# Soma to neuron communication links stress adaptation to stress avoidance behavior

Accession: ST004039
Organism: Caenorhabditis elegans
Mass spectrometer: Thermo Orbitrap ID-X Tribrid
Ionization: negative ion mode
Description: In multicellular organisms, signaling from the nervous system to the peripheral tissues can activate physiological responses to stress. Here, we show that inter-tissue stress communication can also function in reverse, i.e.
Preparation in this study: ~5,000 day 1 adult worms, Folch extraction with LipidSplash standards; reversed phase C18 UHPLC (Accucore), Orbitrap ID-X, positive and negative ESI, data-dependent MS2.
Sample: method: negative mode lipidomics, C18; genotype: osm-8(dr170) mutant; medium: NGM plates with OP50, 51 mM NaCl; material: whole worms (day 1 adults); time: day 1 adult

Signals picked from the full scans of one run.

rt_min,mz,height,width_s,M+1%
13.39,449.3610,4.8e4,6,-
13.39,481.2287,4.1e4,84,-
13.42,619.4427,7.1e4,6,-
13.42,454.1927,3.8e4,27,-
13.45,762.5434,1.5e5,8,58
13.45,894.6215,5.3e4,6,-
13.45,727.5275,5.1e4,8,-
13.45,868.5669,4.5e4,8,-
13.45,706.3179,4.1e4,6,-
13.47,852.6114,1.2e5,9,53
13.47,742.5379,1.2e5,11,40
13.47,860.5414,7.5e4,8,-
13.47,744.5548,7.3e4,15,-
13.47,317.9765,5.3e4,38,-
13.47,849.5272,4.8e4,9,-
13.50,305.0230,6.5e4,26,-
13.50,747.5542,6.4e4,12,70
13.52,772.5489,1.7e5,11,47
13.52,299.0060,4.8e4,23,-
13.52,698.5126,4.5e4,11,-
13.52,792.5540,3.9e4,6,-
13.55,437.3058,1.5e5,8,30
13.55,868.6060,1.4e5,11,51
13.55,674.5116,7.2e4,9,-
13.55,596.5258,5.6e4,6,-
13.55,494.2234,4.1e4,20,-
13.55,470.1876,3.6e4,8,-
13.57,736.5282,5.8e4,17,-
13.57,673.5040,4.1e4,18,-
13.62,810.5644,1.2e5,9,47
13.62,906.6215,9.7e4,9,58
13.62,848.5409,8.9e4,8,-
13.62,628.5523,8.5e4,8,-
13.65,858.5826,6.7e4,18,-
13.67,713.2881,2.1e5,9,35
13.67,710.3135,1.3e5,9,39
13.67,952.6245,7.4e4,9,-
13.67,629.5107,4.1e4,9,-
13.70,626.5361,1.4e5,9,41
13.70,566.5149,6.7e4,6,-
13.75,964.6241,1.4e5,9,61
13.75,782.5693,5.8e4,8,-
13.77,690.5070,1.6e5,8,38
13.77,912.5330,4.8e4,6,-
13.77,563.3069,4.4e4,87,-
13.77,437.2024,3.9e4,110,-
13.77,392.2002,3.8e4,20,-
13.80,830.5306,2.3e5,9,53
13.80,836.5409,9.1e4,9,-
13.80,605.3177,6.5e4,40,-
13.80,471.2959,4.6e4,78,-
13.83,443.3010,5.2e4,49,-
13.83,469.3530,4.5e4,30,-
13.83,402.2211,4.4e4,23,-
13.83,587.3068,4.0e4,26,-
13.83,327.1082,3.8e4,38,-
13.85,489.2337,1.2e5,195,-
13.85,699.5197,9.4e4,9,-
13.85,427.3061,7.1e4,29,-
13.85,559.3485,5.6e4,27,-
13.85,436.2266,5.4e4,30,-
13.85,479.2494,5.1e4,85,-
13.85,543.2806,4.6e4,26,-
13.85,457.3166,4.4e4,33,-
13.85,474.2421,3.9e4,23,-
13.85,453.3583,3.8e4,8,-
13.85,416.2004,3.7e4,18,-
13.88,477.2701,1.4e5,38,-
13.88,345.1187,5.7e4,128,-
13.88,416.2367,5.0e4,157,-
13.88,409.2955,5.0e4,40,-
13.88,300.1168,4.8e4,50,-
13.88,435.1867,4.3e4,85,-
13.88,344.1792,4.3e4,23,-
13.88,607.3331,4.1e4,20,-
13.88,405.2489,4.1e4,35,-
13.88,527.2856,4.0e4,8,-
13.88,381.3005,3.8e4,8,-
13.88,399.3112,3.8e4,12,-
13.88,455.3011,3.7e4,38,-
13.88,485.3479,3.5e4,14,-
13.90,798.5258,2.2e5,17,54
13.90,545.4572,2.1e5,9,29
13.90,1486.0846,1.7e5,6,108
13.90,806.5901,1.7e5,11,48
13.90,1460.0689,1.6e5,9,84
13.90,457.2440,1.2e5,35,-
13.90,267.1600,6.1e4,114,-
13.90,420.2316,5.8e4,41,-
13.90,301.0927,5.3e4,167,-
13.90,1434.0533,5.2e4,8,-
13.90,353.3057,5.1e4,64,-
13.90,517.2285,5.0e4,122,-
13.90,471.3321,5.0e4,29,-
13.90,742.4952,4.7e4,6,-
13.90,577.3227,4.6e4,59,-
13.90,478.2371,4.2e4,49,-
13.90,357.2642,4.2e4,23,-
13.90,284.1220,3.8e4,49,-
13.90,381.1913,3.6e4,20,-
13.90,517.3378,3.6e4,14,-
13.93,773.5701,1.8e5,9,-
13.93,774.5660,1.6e5,11,57
13.93,385.1864,1.4e5,84,-
13.93,419.2646,8.3e4,32,-
13.93,1482.0506,7.5e4,8,-
13.93,561.2915,7.4e4,29,-
13.93,906.5439,7.0e4,12,-
13.93,421.2438,6.6e4,52,-
13.93,359.2435,6.4e4,93,-
13.93,805.5335,6.3e4,8,-
13.93,315.2175,6.0e4,43,-
13.93,551.3070,5.3e4,26,-
13.93,573.3277,5.3e4,26,-
13.93,476.2579,5.1e4,43,-
13.93,416.0215,4.7e4,56,-
13.93,483.2959,4.7e4,11,-
13.93,474.2859,4.4e4,55,-
13.93,485.3116,4.3e4,50,-
13.93,339.2174,4.2e4,11,-
13.93,439.3060,4.1e4,24,-
13.93,485.2023,4.0e4,12,-
13.93,483.3321,4.0e4,11,-
13.93,309.1341,4.0e4,44,-
13.93,525.3793,3.8e4,18,-
13.93,411.2384,3.8e4,29,-
13.95,798.5632,1.6e5,11,45
13.95,700.5272,1.1e5,11,45
13.95,849.5854,8.3e4,8,64
13.95,565.2861,5.3e4,49,-
13.95,371.1341,4.7e4,30,-
13.95,880.5280,4.1e4,9,-
13.95,383.3162,3.9e4,23,-
13.95,513.3064,3.7e4,29,-
13.95,348.1741,3.5e4,18,-
13.98,747.5539,1.5e5,11,-
13.98,914.6085,1.3e5,8,-
13.98,803.6272,1.1e5,9,-
13.98,523.2756,4.2e4,47,-
13.98,483.3688,4.2e4,32,-
14.00,801.5633,1.1e5,9,61
14.03,790.4049,1.6e5,12,56
14.03,812.5799,6.3e4,18,-
14.03,575.2704,4.9e4,29,-
14.03,288.1168,3.8e4,21,-
14.05,453.3582,3.8e4,21,-
14.05,372.1741,3.6e4,62,-
14.08,302.1652,2.4e5,15,-
14.08,847.5806,1.2e5,9,53
14.08,369.2643,7.4e4,56,-
14.08,830.5908,6.5e4,8,-
14.08,820.5617,5.9e4,8,-
14.08,533.3328,4.8e4,11,-
14.08,577.3227,4.2e4,14,-
14.08,587.3072,3.9e4,8,-
14.08,589.3589,3.5e4,15,-
14.10,787.5955,5.6e4,6,-
14.10,280.2361,5.4e4,33,-
14.10,257.2120,4.9e4,56,-
14.13,1008.6118,8.5e4,11,74
14.13,736.5279,5.6e4,11,-
14.13,784.5847,4.7e4,9,-
14.13,513.2702,4.5e4,43,-
14.13,254.2205,3.8e4,103,-
14.13,603.3383,3.8e4,15,-
14.13,433.1711,3.7e4,12,-
14.13,557.2964,3.6e4,43,-
14.13,367.1759,3.5e4,9,-
14.15,724.5279,2.1e5,9,-
14.15,738.5445,6.5e4,6,-
14.18,838.5563,7.8e4,6,-
14.18,704.5230,5.6e4,12,-
14.23,759.5534,1.1e5,9,58
14.23,848.5413,1.1e5,8,-
14.23,728.5229,4.2e4,6,-
14.26,832.5465,1.2e5,8,65
14.26,273.9785,3.5e4,24,-
14.28,597.4915,1.6e5,8,44
14.28,915.6406,1.5e5,11,61
14.28,836.6120,4.4e4,8,-
14.28,357.2641,3.9e4,8,-
14.28,416.2001,3.5e4,20,-
14.31,816.6196,1.6e5,8,51
14.31,389.1448,4.2e4,132,-
14.33,798.5254,1.2e5,8,43
14.33,828.5752,1.1e5,12,51
14.33,621.4730,6.0e4,8,-
14.33,762.5645,5.4e4,6,-
14.33,605.3175,5.0e4,20,-
14.33,459.2959,4.7e4,41,-
14.36,1025.7004,9.7e4,6,-
14.36,940.6240,6.5e4,18,52
14.38,673.5042,2.0e5,9,43
14.38,702.5514,1.8e5,8,47
14.38,785.5303,1.4e5,12,-
14.38,675.5328,1.1e5,6,-
14.38,914.6091,5.4e4,9,-
14.41,894.6213,7.4e4,8,-
14.41,661.5044,5.7e4,14,-
14.41,573.2911,4.1e4,21,-
14.43,896.6366,7.6e4,8,-
14.43,305.0229,5.0e4,21,-
14.43,701.5596,4.6e4,8,-
14.43,302.1324,3.8e4,32,-
14.46,702.4944,1.0e5,8,54
14.46,686.5119,7.3e4,6,-
14.46,317.9766,5.1e4,75,-
14.48,870.6214,1.8e5,14,52
14.48,313.0783,8.0e4,11,-
14.48,454.1923,4.2e4,12,-
14.51,754.5383,8.7e4,8,-
14.51,738.5435,7.2e4,12,64
14.51,906.5434,6.6e4,8,-
14.51,477.1971,5.6e4,73,-
14.51,376.1690,4.8e4,64,-
14.51,455.3009,4.5e4,27,-
14.51,469.2286,3.5e4,18,-
14.54,812.5787,7.5e4,6,-
14.54,563.2706,5.1e4,216,-
14.56,762.5428,6.4e4,9,-
14.56,289.9981,5.8e4,41,-
14.56,459.1866,5.4e4,65,-
14.56,450.1973,4.3e4,8,-
14.56,300.1168,4.1e4,9,-
14.56,481.4256,4.1e4,6,-
14.56,503.2130,3.9e4,20,-
14.56,543.2808,3.8e4,8,-
14.56,389.2539,3.6e4,9,-
14.59,557.4783,2.1e5,8,36
14.59,848.6451,1.5e5,8,58
14.59,947.6667,1.2e5,8,58
14.59,842.6266,7.8e4,8,-
14.59,1475.0882,5.7e4,6,-
14.59,301.2171,5.5e4,50,-
14.59,517.2285,5.3e4,26,-
14.59,760.5490,5.1e4,6,-
14.59,469.2439,4.9e4,120,-
14.59,471.2958,4.3e4,24,-
14.59,474.2858,3.9e4,24,-
14.59,577.3227,3.9e4,20,-
14.59,631.3330,3.8e4,11,-
14.59,435.1867,3.5e4,30,-
14.61,868.5670,1.4e5,11,55
14.61,921.6536,1.0e5,8,70
14.61,685.5979,1.0e5,6,-
14.61,631.4787,6.7e4,6,-
14.61,309.2798,4.2e4,21,-
14.61,393.1762,4.1e4,52,-
14.64,772.5855,1.1e5,9,54
14.64,820.6060,1.1e5,9,55
14.64,894.5435,7.0e4,6,-
14.64,884.6371,4.5e4,9,-
14.64,816.5755,3.5e4,6,-
14.66,531.2443,6.5e4,44,-
14.66,477.3065,3.8e4,20,-
14.69,731.5698,1.3e5,9,-
14.69,551.2706,6.0e4,55,-
14.69,357.2642,5.3e4,102,-
14.69,832.5469,5.2e4,6,-
14.69,515.3222,5.0e4,61,-
14.71,417.1763,1.2e5,498,-
14.71,461.2751,1.1e5,20,-
14.71,801.5276,1.0e5,12,-
14.71,311.2590,8.6e4,68,-
14.71,325.3110,5.6e4,75,-
14.71,525.3791,5.4e4,21,-
14.71,369.2278,4.9e4,12,-
14.71,367.1758,4.9e4,20,-
14.71,476.2578,4.6e4,23,-
14.71,471.3323,4.4e4,35,-
14.71,446.2472,4.2e4,12,-
14.71,253.1807,4.2e4,18,-
14.71,439.3787,4.1e4,29,-
14.71,467.3375,3.8e4,15,-
14.71,485.3114,3.8e4,46,-
14.71,402.1846,3.7e4,17,-
14.74,531.2808,1.1e5,49,-
14.74,725.5356,1.0e5,14,-
14.74,834.5773,8.3e4,11,57
14.74,485.2751,6.6e4,33,-
14.74,545.3327,4.8e4,61,-
14.74,328.2574,4.7e4,14,-
14.74,519.3170,4.6e4,68,-
14.74,483.3686,4.6e4,29,-
14.74,405.2489,4.6e4,21,-
14.74,573.3276,4.5e4,35,-
14.74,254.2204,4.3e4,14,-
14.74,439.3060,3.6e4,23,-
14.76,861.5962,1.4e5,12,63
14.76,844.6059,1.2e5,11,-
14.76,355.2850,9.8e4,161,-
14.76,329.1967,9.0e4,40,-
14.76,780.5537,8.8e4,15,-
14.76,920.6373,7.4e4,11,-
14.76,858.6761,7.3e4,6,-
14.76,397.2591,5.4e4,88,-
14.76,409.3318,5.0e4,35,-
14.76,427.3424,4.4e4,24,-
14.76,497.3843,4.0e4,23,-
14.76,284.1219,3.7e4,43,-
14.76,455.3738,3.7e4,38,-
14.76,453.3581,3.7e4,17,-
14.79,1022.6272,8.0e4,12,-
14.79,443.1918,7.8e4,59,-
14.79,559.3484,5.8e4,35,-
14.79,478.2374,5.3e4,14,-
14.79,353.3056,5.2e4,18,-
14.79,443.3009,4.8e4,62,-
14.79,411.2748,4.7e4,14,-
14.79,270.2517,4.6e4,36,-
14.79,427.2696,4.6e4,32,-
14.79,469.3167,4.6e4,18,-
14.79,565.2862,4.2e4,33,-
14.79,499.3272,4.2e4,18,-
14.79,474.2423,4.2e4,15,-
14.79,455.3010,4.2e4,24,-
14.79,549.2546,4.1e4,24,-
14.79,379.2334,3.7e4,15,-
14.81,740.5598,9.6e4,9,-
14.81,281.1756,4.4e4,59,-
14.81,332.1794,4.1e4,14,-
14.81,344.1792,3.9e4,23,-
14.81,399.3110,3.7e4,21,-
14.81,416.2003,3.5e4,8,-
14.84,688.5275,2.1e5,8,40
14.84,483.3322,4.0e4,23,-
14.84,463.3275,3.7e4,17,-
14.84,579.3020,3.6e4,11,-
14.84,603.3020,3.5e4,12,-
14.87,572.4317,2.4e5,9,49
14.87,953.6794,1.1e5,8,-
14.87,784.5841,5.8e4,11,-
14.87,309.1341,3.9e4,29,-
14.87,302.1689,3.7e4,8,-
14.89,738.5435,1.6e5,20,46
14.89,704.5226,8.3e4,8,-
14.89,800.5800,6.9e4,12,-
14.89,415.1604,3.6e4,9,-
14.92,812.5792,1.4e5,8,40
14.92,764.5594,9.7e4,9,-
14.92,332.1430,6.4e4,734,-
14.92,408.1507,4.5e4,8,-
14.94,812.5417,2.3e5,9,40
14.94,870.5827,1.7e5,9,46
14.94,395.1918,8.3e4,235,-
14.94,874.5568,8.3e4,8,-
14.94,796.5462,8.0e4,11,-
14.94,674.5123,7.1e4,6,-
14.94,289.0304,4.5e4,11,-
14.94,894.5437,3.9e4,8,-
14.97,816.5748,1.9e5,11,44
14.97,281.1029,5.1e4,91,-
14.97,416.0216,4.1e4,14,-
14.97,270.2518,3.7e4,17,-
14.99,808.5466,2.1e5,8,37
14.99,598.5163,1.6e5,9,47
14.99,820.6060,8.5e4,6,-
14.99,696.5055,4.5e4,6,-
14.99,494.2236,4.3e4,18,-
15.02,258.1426,4.2e4,24,-
15.02,254.2205,3.9e4,18,-
15.02,299.0060,3.6e4,15,-
15.04,672.5780,1.4e5,8,-
15.04,850.5568,1.2e5,8,-
15.04,675.5194,1.1e5,18,-
15.04,469.2072,3.6e4,12,-
15.07,834.5616,7.2e4,6,-
15.07,376.2053,4.4e4,9,-
15.07,448.2265,4.2e4,23,-
15.07,605.3177,3.4e4,9,-
15.09,748.3856,1.6e5,6,-
15.09,784.5849,1.6e5,11,43
15.09,899.6455,7.9e4,9,-
15.09,966.6399,6.3e4,6,-
15.09,481.2286,4.5e4,27,-
15.09,305.0229,4.3e4,20,-
15.17,832.5466,1.9e5,6,55
15.17,842.5905,4.3e4,6,-
15.17,345.1186,4.0e4,23,-
15.17,454.1925,3.9e4,20,-
15.20,822.5620,1.6e5,6,-
15.20,327.1082,5.2e4,62,-
15.22,718.5830,2.2e5,8,49
15.22,573.2912,5.8e4,35,-
15.22,479.2494,5.0e4,87,-
15.22,559.3484,4.6e4,9,-
15.22,270.2154,4.4e4,106,-
15.22,469.2437,4.3e4,9,-
15.25,275.1498,2.1e5,1095,19
15.25,814.5955,1.4e5,8,45
15.25,676.5278,1.2e5,8,-
15.25,810.5617,1.1e5,6,-
15.25,637.5041,1.0e5,11,-
15.25,505.2650,1.0e5,26,-
15.25,507.2807,6.7e4,17,-
15.25,509.2600,6.6e4,26,-
15.25,300.1168,5.2e4,26,-
15.25,517.2286,4.8e4,56,-
15.25,427.3425,4.8e4,27,-
15.25,931.6651,4.7e4,15,-
